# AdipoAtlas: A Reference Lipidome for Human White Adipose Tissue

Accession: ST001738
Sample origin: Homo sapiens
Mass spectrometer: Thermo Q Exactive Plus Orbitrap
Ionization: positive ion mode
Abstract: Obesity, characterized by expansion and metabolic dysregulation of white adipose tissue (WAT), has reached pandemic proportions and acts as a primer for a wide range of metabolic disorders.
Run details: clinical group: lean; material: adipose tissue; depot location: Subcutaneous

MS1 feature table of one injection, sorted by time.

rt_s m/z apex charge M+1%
162 293.191 4.5e5 2 27
162 254.175 4.2e5 - -
162 659.947 4.0e5 - -
162 336.253 3.6e5 - -
162 252.929 3.5e5 - -
162 611.878 3.5e5 - -
162 623.767 2.9e5 - -
162 431.629 2.9e5 - -
162 780.458 2.8e5 1 48
162 386.238 2.5e5 - -
162 302.305 1.2e6 1 20
162 314.305 2.8e5 - -
162 513.340 2.6e5 - -
163 212.074 1.7e6 - -
163 614.423 3.7e5 - -
163 249.219 2.5e5 - -
163 350.269 7.4e5 1 23
163 271.282 4.1e5 - -
163 289.286 3.5e5 - -
163 310.272 3.4e5 - -
164 151.098 2.8e6 1 10
164 165.114 2.0e6 - -
164 192.124 1.1e6 - -
164 176.093 8.7e5 - -
164 414.337 6.2e5 1 30
164 177.114 5.9e5 - -
164 217.120 5.7e5 - -
164 161.082 4.9e5 - -
164 167.093 4.9e5 - -
164 169.145 3.3e5 - -
164 214.095 3.3e5 - -
164 288.301 3.2e5 - -
164 166.109 2.6e5 - -
164 208.156 2.5e5 - -
164 183.088 2.5e5 - -
164 288.280 6.7e5 - -
164 206.140 6.1e5 - -
164 244.227 5.0e5 - -
164 202.109 3.8e5 - -
165 280.227 4.6e5 - -
165 226.015 3.3e5 - -
165 305.245 2.9e5 - -
165 624.101 2.8e5 3 69
165 242.175 1.3e6 3 38
165 362.759 1.2e6 2 49
165 312.290 8.9e5 1 21
165 666.391 5.5e5 - -
165 154.984 3.2e5 - -
166 224.114 2.1e6 1 10
166 249.031 6.4e5 - -
166 231.021 6.4e5 - -
166 659.445 5.9e5 1 33
166 189.994 5.0e5 - -
166 316.212 2.6e5 - -
166 208.005 6.4e5 - -
166 614.758 4.1e5 - -
166 672.452 3.5e5 2 79
166 374.263 3.0e5 - -
168 214.085 3.2e5 - -
168 480.353 1.3e6 1 23
168 292.248 7.2e5 1 15
168 485.309 5.5e5 - -
168 615.092 2.7e5 - -
169 192.124 1.1e6 - -
170 260.165 4.3e5 - -
170 165.077 4.2e5 - -
171 165.114 1.8e6 - -
171 161.082 5.1e5 - -
171 167.093 5.0e5 - -
171 206.140 4.9e5 - -
171 219.135 3.9e5 - -
172 221.170 6.5e5 2 27
172 637.468 3.5e5 2 81
172 186.113 3.4e5 - -
173 334.238 1.1e6 1 25
173 212.118 1.0e6 1 13
174 192.113 6.6e5 - -
176 298.238 3.1e5 - -
177 290.269 5.6e5 1 20
177 244.227 3.7e5 - -
177 202.109 3.2e5 - -
178 284.222 5.4e5 - -
178 312.253 3.5e5 - -
179 374.263 5.1e5 1 21
179 318.279 4.5e5 - -
182 346.707 1.3e6 2 35
183 318.196 6.7e5 - -
183 242.175 5.5e5 3 51
183 697.362 3.3e5 - -
183 378.737 2.9e5 - -
184 693.410 7.5e5 1 30
184 362.759 6.1e5 2 40
184 357.698 3.5e5 - -
184 387.698 2.7e5 - -
185 653.415 1.6e6 - -
185 231.021 3.3e5 - -
185 163.098 1.6e6 - -
185 355.722 1.3e6 2 29
185 741.388 5.2e5 1 36
185 188.092 3.8e5 - -
